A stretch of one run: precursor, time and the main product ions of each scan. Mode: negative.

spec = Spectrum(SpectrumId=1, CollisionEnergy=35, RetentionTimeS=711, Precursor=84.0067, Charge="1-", moz=[52.934,53.557,71.362], relInt=[999,846,895])

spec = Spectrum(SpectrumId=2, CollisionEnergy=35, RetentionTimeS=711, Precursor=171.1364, moz=[78.957,96.958,99.923,127.074,171.137], relInt=[18,16,5,89,999])

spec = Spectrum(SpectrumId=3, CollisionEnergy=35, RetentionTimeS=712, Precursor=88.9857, moz=[59.012,60.991,73.009,88.986], relInt=[29,999,32,708])

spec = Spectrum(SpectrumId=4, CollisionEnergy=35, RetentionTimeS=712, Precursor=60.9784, moz=[60.991], relInt=[999])

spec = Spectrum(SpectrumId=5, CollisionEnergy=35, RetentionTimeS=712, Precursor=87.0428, moz=[70.880,87.043], relInt=[7,999])

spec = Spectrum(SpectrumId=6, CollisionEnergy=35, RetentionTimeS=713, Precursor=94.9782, moz=[76.968,77.967,94.978], relInt=[540,21,999])

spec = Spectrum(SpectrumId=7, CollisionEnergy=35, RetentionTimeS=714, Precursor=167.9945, moz=[68.994,69.997], relInt=[999,31])

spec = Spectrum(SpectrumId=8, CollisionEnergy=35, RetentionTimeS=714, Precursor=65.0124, moz=[63.991,64.005,65.012], relInt=[11,12,999])

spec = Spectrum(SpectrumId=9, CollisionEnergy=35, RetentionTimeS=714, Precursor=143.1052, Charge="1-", moz=[59.012,78.998,83.012,99.043,99.923,143.105], relInt=[7,11,10,10,39,999])

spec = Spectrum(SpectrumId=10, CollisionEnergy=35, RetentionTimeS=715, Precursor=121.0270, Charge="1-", moz=[93.032,94.036,121.027], relInt=[999,62,375])

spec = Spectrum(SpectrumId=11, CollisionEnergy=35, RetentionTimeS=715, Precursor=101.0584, moz=[56.994,60.991,101.059], relInt=[76,26,999])

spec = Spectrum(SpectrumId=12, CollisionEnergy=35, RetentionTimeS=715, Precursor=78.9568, moz=[78.917,78.957], relInt=[28,999])

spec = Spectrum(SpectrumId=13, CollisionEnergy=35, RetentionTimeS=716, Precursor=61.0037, moz=[60.991], relInt=[999])

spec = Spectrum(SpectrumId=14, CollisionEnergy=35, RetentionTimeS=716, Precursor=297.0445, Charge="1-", moz=[74.988,92.999,149.007,150.006,223.025,264.982,265.983,281.014,282.014,282.992,297.045], relInt=[46,38,999,69,46,553,83,242,36,88,839])

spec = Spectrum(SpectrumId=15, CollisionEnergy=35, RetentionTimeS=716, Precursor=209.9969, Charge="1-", moz=[58.912,68.994,80.963,92.994,104.993,112.935,118.036,121.027,122.022,138.985,142.990,166.052,166.991,170.985], relInt=[78,999,122,91,229,158,91,485,164,157,183,734,641,121])

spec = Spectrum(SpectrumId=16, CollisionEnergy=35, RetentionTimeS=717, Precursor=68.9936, moz=[50.002,68.994], relInt=[8,999])

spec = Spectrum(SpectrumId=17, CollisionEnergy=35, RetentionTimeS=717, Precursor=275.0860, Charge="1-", moz=[84.043,102.054,112.935,127.049,128.033,129.037,146.043,147.047,169.096,195.075,213.086,239.065,257.075,275.086], relInt=[28,280,26,72,999,28,722,30,38,72,30,65,40,72])

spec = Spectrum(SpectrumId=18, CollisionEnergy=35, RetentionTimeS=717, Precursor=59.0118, moz=[57.974,59.012], relInt=[6,999])

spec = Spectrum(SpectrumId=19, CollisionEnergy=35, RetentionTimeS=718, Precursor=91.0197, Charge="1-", moz=[59.965,74.989,75.960,75.988,91.020], relInt=[43,999,42,32,254])

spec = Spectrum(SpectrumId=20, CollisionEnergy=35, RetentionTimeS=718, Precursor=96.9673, moz=[78.957,96.967], relInt=[999,206])

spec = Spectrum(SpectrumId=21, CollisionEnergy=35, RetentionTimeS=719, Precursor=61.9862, moz=[60.991,61.986], relInt=[999,501])

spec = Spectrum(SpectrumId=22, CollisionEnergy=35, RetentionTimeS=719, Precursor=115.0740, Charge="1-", moz=[59.012,71.012,71.048,71.051,83.012,84.015,115.074], relInt=[8,137,8,7,269,9,999])

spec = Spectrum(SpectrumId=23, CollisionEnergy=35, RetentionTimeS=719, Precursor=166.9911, moz=[68.994,166.991], relInt=[999,59])

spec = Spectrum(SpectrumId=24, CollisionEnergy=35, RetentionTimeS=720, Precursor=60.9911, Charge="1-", moz=[60.991], relInt=[999])

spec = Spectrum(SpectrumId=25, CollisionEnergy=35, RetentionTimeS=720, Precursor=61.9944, moz=[60.991,61.986], relInt=[999,545])

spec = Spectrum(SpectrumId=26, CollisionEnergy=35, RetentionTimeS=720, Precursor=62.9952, moz=[61.986,62.983,62.995], relInt=[999,9,71])

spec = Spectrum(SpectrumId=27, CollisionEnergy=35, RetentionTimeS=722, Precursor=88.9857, moz=[60.991,73.009,88.986], relInt=[999,58,766])

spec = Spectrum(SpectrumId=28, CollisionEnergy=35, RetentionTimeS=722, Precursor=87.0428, moz=[85.997,87.007,87.043], relInt=[33,9,999])

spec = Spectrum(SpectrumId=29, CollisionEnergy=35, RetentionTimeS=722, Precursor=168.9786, moz=[68.994,69.997,71.012,72.015,80.963,87.006,96.958,150.968,151.971,168.979], relInt=[999,413,710,25,197,24,73,684,36,911])

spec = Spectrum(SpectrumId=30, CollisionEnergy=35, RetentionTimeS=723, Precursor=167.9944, moz=[68.994,69.997,71.012,150.968], relInt=[999,30,25,33])

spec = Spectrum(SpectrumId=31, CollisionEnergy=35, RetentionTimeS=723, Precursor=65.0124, moz=[63.990,64.005,65.012], relInt=[9,14,999])

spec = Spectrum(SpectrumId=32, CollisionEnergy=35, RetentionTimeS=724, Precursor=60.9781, moz=[60.991], relInt=[999])

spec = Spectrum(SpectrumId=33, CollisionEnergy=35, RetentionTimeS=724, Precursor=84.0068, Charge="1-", moz=[53.774,64.616,65.178,77.195], relInt=[898,943,999,806])

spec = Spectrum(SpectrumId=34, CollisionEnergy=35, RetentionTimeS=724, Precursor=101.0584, moz=[56.994,60.991,101.058], relInt=[68,34,999])

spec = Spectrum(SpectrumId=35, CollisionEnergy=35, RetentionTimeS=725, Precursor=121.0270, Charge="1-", moz=[93.032,94.036,121.027], relInt=[999,51,394])

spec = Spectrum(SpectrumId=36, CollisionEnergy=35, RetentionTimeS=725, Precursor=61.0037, moz=[60.991], relInt=[999])

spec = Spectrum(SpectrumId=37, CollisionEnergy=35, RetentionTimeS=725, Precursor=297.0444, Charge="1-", moz=[74.988,92.999,149.007,150.007,223.025,264.982,265.982,281.013,282.013,282.992,297.044], relInt=[32,36,999,61,53,506,91,313,33,72,950])

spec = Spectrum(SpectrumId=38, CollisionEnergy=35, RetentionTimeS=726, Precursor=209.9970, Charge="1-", moz=[68.994,80.963,104.993,121.027,129.017,166.052,166.991,170.985], relInt=[876,999,251,168,723,510,310,177])

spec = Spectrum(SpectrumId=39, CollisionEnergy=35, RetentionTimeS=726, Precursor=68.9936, moz=[50.002,68.994], relInt=[7,999])

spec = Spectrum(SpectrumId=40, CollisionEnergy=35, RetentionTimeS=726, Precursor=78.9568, moz=[78.917,78.937,78.957], relInt=[31,6,999])

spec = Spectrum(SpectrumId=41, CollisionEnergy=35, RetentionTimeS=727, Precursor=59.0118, moz=[57.974,59.012], relInt=[7,999])

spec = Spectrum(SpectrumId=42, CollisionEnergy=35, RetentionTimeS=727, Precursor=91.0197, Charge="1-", moz=[59.965,74.989,75.960,75.988,91.020], relInt=[46,999,56,40,252])

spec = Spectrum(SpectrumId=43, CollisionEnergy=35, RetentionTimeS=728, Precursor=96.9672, moz=[78.957,96.967], relInt=[999,210])

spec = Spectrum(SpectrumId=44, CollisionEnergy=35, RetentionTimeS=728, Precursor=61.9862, moz=[60.991,61.986], relInt=[999,515])

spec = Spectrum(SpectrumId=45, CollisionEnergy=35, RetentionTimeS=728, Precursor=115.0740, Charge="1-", moz=[59.012,61.072,71.012,83.012,115.074], relInt=[9,6,154,233,999])

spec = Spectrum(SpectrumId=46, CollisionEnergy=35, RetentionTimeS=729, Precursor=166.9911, moz=[68.994,166.991], relInt=[999,60])

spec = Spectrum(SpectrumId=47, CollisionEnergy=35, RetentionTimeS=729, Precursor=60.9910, moz=[60.991], relInt=[999])

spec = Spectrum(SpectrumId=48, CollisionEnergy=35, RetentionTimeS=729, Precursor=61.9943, moz=[60.991,61.986], relInt=[999,563])

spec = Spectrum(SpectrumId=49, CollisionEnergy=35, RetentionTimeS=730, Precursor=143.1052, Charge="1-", moz=[58.028,59.012,71.023,78.998,83.011,99.043,99.924,100.020,105.064,143.105], relInt=[5,6,5,10,9,12,42,13,6,999])

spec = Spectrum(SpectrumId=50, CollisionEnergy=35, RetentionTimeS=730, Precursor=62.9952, moz=[61.986,62.983,62.995], relInt=[999,10,74])

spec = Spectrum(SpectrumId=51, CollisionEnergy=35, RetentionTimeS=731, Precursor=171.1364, moz=[71.011,75.099,76.950,98.857,127.074,152.964,171.137], relInt=[64,10,10,9,113,57,999])

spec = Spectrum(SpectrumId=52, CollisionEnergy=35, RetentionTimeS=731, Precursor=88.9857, moz=[60.991,73.009,82.057,88.986], relInt=[999,35,36,556])

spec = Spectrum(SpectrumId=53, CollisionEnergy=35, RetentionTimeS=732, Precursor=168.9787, moz=[68.994,69.997,71.012,72.015,80.963,87.006,96.958,150.968,151.971,168.979], relInt=[490,229,669,25,173,36,22,813,37,999])

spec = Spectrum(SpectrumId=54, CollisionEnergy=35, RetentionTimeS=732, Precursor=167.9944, moz=[68.994,69.997,71.012,150.968], relInt=[999,30,61,68])

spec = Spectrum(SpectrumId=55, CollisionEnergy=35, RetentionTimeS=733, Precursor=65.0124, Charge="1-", moz=[63.991,64.005,65.012], relInt=[9,13,999])

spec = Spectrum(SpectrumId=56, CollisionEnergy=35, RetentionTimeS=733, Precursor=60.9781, moz=[60.991], relInt=[999])

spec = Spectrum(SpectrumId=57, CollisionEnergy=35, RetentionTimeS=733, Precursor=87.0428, moz=[85.997,87.006,87.043], relInt=[21,13,999])

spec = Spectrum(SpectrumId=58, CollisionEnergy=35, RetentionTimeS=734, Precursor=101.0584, moz=[56.994,60.991,101.058], relInt=[63,18,999])

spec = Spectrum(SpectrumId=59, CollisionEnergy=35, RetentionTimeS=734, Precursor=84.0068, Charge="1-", moz=[52.380,64.410,68.772], relInt=[909,848,999])

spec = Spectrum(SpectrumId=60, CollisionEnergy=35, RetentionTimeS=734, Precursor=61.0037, moz=[60.991], relInt=[999])

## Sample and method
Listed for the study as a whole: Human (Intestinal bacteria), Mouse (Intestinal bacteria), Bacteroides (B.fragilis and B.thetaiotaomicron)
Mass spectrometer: Thermo Q-Exactive HF
Material: microbial cells
Treatment: 13C-labelled inulin tracer
Time: 24 h
Method: HILIC-HRMS
Study: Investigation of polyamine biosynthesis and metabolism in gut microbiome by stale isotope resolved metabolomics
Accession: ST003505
